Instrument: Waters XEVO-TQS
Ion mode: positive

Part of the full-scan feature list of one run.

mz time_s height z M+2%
762.795 562 1.8e7 - -
760.043 563 1.3e8 - -
760.427 563 1.1e8 - -
760.555 563 9.7e7 - -
761.003 563 9.0e7 - -
760.747 563 8.8e7 - -
760.939 563 8.2e7 - -
761.131 563 7.7e7 - -
761.899 563 4.3e7 - -
762.091 563 4.1e7 - -
799.407 563 3.4e7 - -
799.791 563 3.3e7 - -
799.215 563 3.2e7 - -
799.535 563 3.2e7 - -
799.983 563 3.0e7 - -
799.919 563 2.9e7 - -
800.111 563 2.8e7 - -
798.447 563 2.7e7 - -
800.751 563 2.7e7 - -
800.175 563 2.5e7 - -
800.943 563 2.5e7 - -
801.071 563 2.4e7 - -
800.623 563 2.4e7 - -
800.815 563 2.4e7 - -
800.431 563 2.4e7 - -
800.559 563 2.3e7 - -
801.199 563 2.2e7 - -
762.475 563 2.1e7 - -
801.263 563 2.1e7 - -
762.667 563 1.9e7 - -
516.682 563 1.9e7 - -
757.227 564 2.5e7 - -
800.687 564 2.4e7 - -
516.554 565 2.2e7 - -
831.474 568 1.2e8 - -
834.162 568 1.0e8 - -
834.226 568 9.6e7 - -
834.290 568 9.3e7 - -
836.018 568 3.1e7 - -
542.606 568 2.1e7 - -
831.986 569 1.3e8 - -
831.922 569 1.3e8 - -
831.858 569 1.3e8 - -
831.730 569 1.3e8 - -
831.666 569 1.3e8 - -
832.178 569 1.3e8 - -
832.434 569 1.3e8 - -
832.306 569 1.3e8 - -
832.882 569 1.3e8 - -
832.370 569 1.3e8 - -
832.626 569 1.3e8 - -
832.498 569 1.3e8 - -
833.138 569 1.2e8 - -
833.074 569 1.2e8 - -
833.714 569 1.2e8 - -
833.650 569 1.2e8 - -
833.778 569 1.2e8 - -
833.266 569 1.2e8 - -
833.522 569 1.2e8 - -
833.202 569 1.2e8 - -
833.842 569 1.1e8 - -
833.458 569 1.1e8 - -
833.394 569 1.1e8 - -
833.330 569 1.1e8 - -
834.098 569 1.0e8 - -
834.354 569 8.3e7 - -
834.482 569 7.6e7 - -
834.418 569 7.6e7 - -
834.738 569 6.9e7 - -
834.802 569 6.7e7 - -
834.866 569 6.7e7 - -
834.546 569 6.6e7 - -
834.610 569 6.5e7 - -
834.930 569 6.3e7 - -
834.674 569 6.1e7 - -
835.186 569 5.8e7 - -
835.122 569 5.5e7 - -
835.314 569 4.8e7 - -
835.506 569 4.1e7 - -
835.954 569 3.6e7 - -
835.634 569 3.5e7 - -
835.890 569 3.5e7 - -
835.826 569 3.4e7 - -
836.274 569 2.7e7 - -
836.338 569 2.5e7 - -
832.114 570 1.3e8 - -
832.050 570 1.3e8 - -
831.794 570 1.3e8 - -
831.602 570 1.3e8 - -
832.754 570 1.3e8 - -
832.242 570 1.3e8 - -
832.690 570 1.3e8 - -
832.946 570 1.3e8 - -
831.538 570 1.3e8 - -
832.818 570 1.3e8 - -
832.562 570 1.3e8 - -
833.010 570 1.3e8 - -
833.906 570 1.2e8 - -
833.970 570 1.1e8 - -
834.034 570 1.1e8 - -
833.586 570 1.1e8 - -
831.410 570 9.4e7 - -
834.994 570 6.2e7 - -
835.058 570 6.0e7 - -
835.250 570 5.2e7 - -
835.378 570 4.7e7 - -
835.442 570 4.1e7 - -
835.570 570 3.9e7 - -
835.698 570 3.4e7 - -
835.762 570 3.2e7 - -
836.082 570 3.0e7 - -
836.402 570 2.2e7 - -
831.346 572 7.0e7 - -
831.282 572 3.9e7 - -
836.146 572 2.9e7 - -
836.210 572 2.9e7 - -
831.218 572 1.9e7 - -
542.542 573 2.1e7 - -
541.966 573 2.0e7 - -
569.939 576 2.4e7 - -
570.771 577 2.5e7 - -
571.283 577 2.0e7 - -
571.347 577 2.0e7 - -
571.091 577 1.9e7 - -
571.475 577 1.9e7 - -
571.155 577 1.8e7 - -
570.451 578 4.3e7 - -
570.259 578 4.1e7 - -
570.323 578 4.0e7 - -
570.003 578 3.0e7 - -
570.707 578 2.9e7 - -
570.835 578 2.4e7 - -
570.899 578 2.2e7 - -
571.539 578 1.9e7 - -
571.027 578 1.9e7 - -
570.387 579 3.9e7 - -
570.963 579 2.1e7 - -
571.219 579 1.8e7 - -
571.603 579 1.8e7 - -
569.875 585 1.9e7 - -
571.411 586 2.0e7 - -
687.267 594 1.8e7 - -
835.442 604 1.8e7 - -
835.506 604 1.7e7 - -
612.825 606 1.7e7 - -
687.203 607 2.0e7 - -
687.331 607 1.8e7 - -
570.003 611 1.7e7 - -
613.081 611 1.7e7 - -
796.207 612 1.8e7 - -
796.335 613 2.0e7 - -
796.271 614 2.1e7 - -
796.655 614 1.7e7 - -
848.500 615 3.1e7 - -
848.371 615 2.9e7 - -
848.563 615 2.9e7 - -
848.435 615 2.9e7 - -
849.460 615 2.8e7 - -
848.627 615 2.8e7 - -
848.819 615 2.8e7 - -
848.692 615 2.8e7 - -
849.524 615 2.8e7 - -
849.972 615 2.7e7 - -
848.308 615 2.7e7 - -
848.179 615 2.6e7 - -
849.716 615 2.6e7 - -
848.243 615 2.6e7 - -
850.036 615 2.6e7 - -
849.652 615 2.6e7 - -
849.588 615 2.6e7 - -
849.011 615 2.5e7 - -
850.164 615 2.5e7 - -
848.115 615 2.5e7 - -
848.948 615 2.4e7 - -
849.396 615 2.4e7 - -
848.884 615 2.4e7 - -
849.076 615 2.4e7 - -
847.987 615 2.4e7 - -
848.051 615 2.3e7 - -
848.756 615 2.2e7 - -
849.780 615 2.1e7 - -
849.140 615 2.1e7 - -
850.100 615 2.1e7 - -
849.844 615 2.1e7 - -
849.204 615 2.1e7 - -
847.923 615 2.0e7 - -
849.268 615 1.9e7 - -
796.527 616 2.0e7 - -
796.399 616 2.0e7 - -
796.463 616 1.9e7 - -
810.416 618 1.7e7 - -
268.114 619 1.8e7 - -
849.332 620 2.3e7 - -
810.480 622 1.7e7 - -
810.224 623 1.8e7 - -
761.195 625 1.7e7 - -
824.369 629 1.7e7 - -
609.625 631 7.8e7 - -
761.131 631 1.7e7 - -
460.287 631 1.7e7 - -
610.137 632 8.8e7 - -
610.457 632 5.9e7 - -
570.771 632 1.7e7 - -
612.633 633 2.1e7 - -
613.017 633 2.0e7 - -
610.521 634 5.5e7 - -
570.707 634 1.8e7 - -
610.393 635 6.0e7 - -
611.161 635 5.0e7 - -
268.178 635 1.7e7 - -
610.265 636 7.2e7 - -
537.613 636 1.9e7 - -
610.905 637 5.2e7 - -
612.825 637 1.9e7 - -
570.003 637 1.7e7 - -
612.697 639 2.0e7 - -
612.889 639 1.9e7 - -
387.760 641 1.7e7 - -
611.417 642 4.1e7 - -
612.505 642 2.4e7 - -
536.845 643 2.8e7 - -
613.081 643 2.2e7 - -
612.569 643 2.0e7 - -
536.269 646 3.9e7 - -
536.653 646 2.4e7 - -
537.485 646 1.8e7 - -
538.061 646 1.8e7 - -
460.095 647 1.7e7 - -
610.329 649 6.6e7 - -
537.677 649 1.9e7 - -
541.966 649 1.8e7 - -
613.209 649 1.7e7 - -
610.649 653 5.2e7 - -
537.165 653 2.8e7 - -
460.159 654 1.7e7 - -
613.273 655 1.7e7 - -
612.441 656 2.7e7 - -
612.761 656 2.1e7 - -
537.037 657 2.5e7 - -
537.229 658 2.2e7 - -
538.126 658 1.9e7 - -
536.013 659 4.9e7 - -
609.433 659 4.9e7 - -
535.949 659 4.6e7 - -
536.077 659 4.6e7 - -
535.821 659 4.5e7 - -
535.757 659 4.4e7 - -
536.205 659 4.2e7 - -
535.629 659 4.0e7 - -
536.333 659 3.4e7 - -
535.501 659 3.2e7 - -
609.369 659 3.0e7 - -
537.101 659 2.7e7 - -
536.973 659 2.6e7 - -
536.909 659 2.5e7 - -
537.293 659 2.0e7 - -
537.421 659 2.0e7 - -
537.805 659 1.9e7 - -
538.190 659 1.7e7 - -
610.201 660 8.1e7 - -
536.141 660 4.5e7 - -
536.717 660 2.4e7 - -
535.437 663 2.5e7 - -
612.953 663 2.1e7 - -
535.885 664 4.6e7 - -
536.589 664 2.3e7 - -
609.753 665 8.4e7 - -
612.057 665 4.3e7 - -
536.525 667 2.6e7 - -
834.866 667 1.7e7 - -
535.693 668 4.1e7 - -
536.397 668 3.1e7 - -
536.461 668 2.6e7 - -
536.781 668 2.6e7 - -
537.998 668 2.0e7 - -
487.941 669 1.8e7 - -
537.869 674 2.0e7 - -
570.003 676 1.7e7 - -
542.542 678 1.8e7 - -
537.934 681 2.1e7 - -
537.742 682 1.8e7 - -
388.656 683 1.7e7 - -
537.357 688 1.8e7 - -
487.941 746 1.7e7 - -
157.935 760 2.0e7 - -
180.535 764 1.7e7 - -
157.743 766 1.9e7 - -
180.599 767 2.2e7 - -
157.999 770 2.1e7 - -
140.393 773 2.2e7 - -
158.191 774 2.0e7 - -
158.063 775 2.1e7 - -
157.679 775 1.9e7 - -
541.902 778 1.7e7 - -
158.127 782 2.2e7 - -
157.871 782 2.2e7 - -
181.303 783 1.9e7 - -
326.177 790 1.7e7 - -
157.807 794 2.2e7 - -
402.419 859 1.8e7 - -
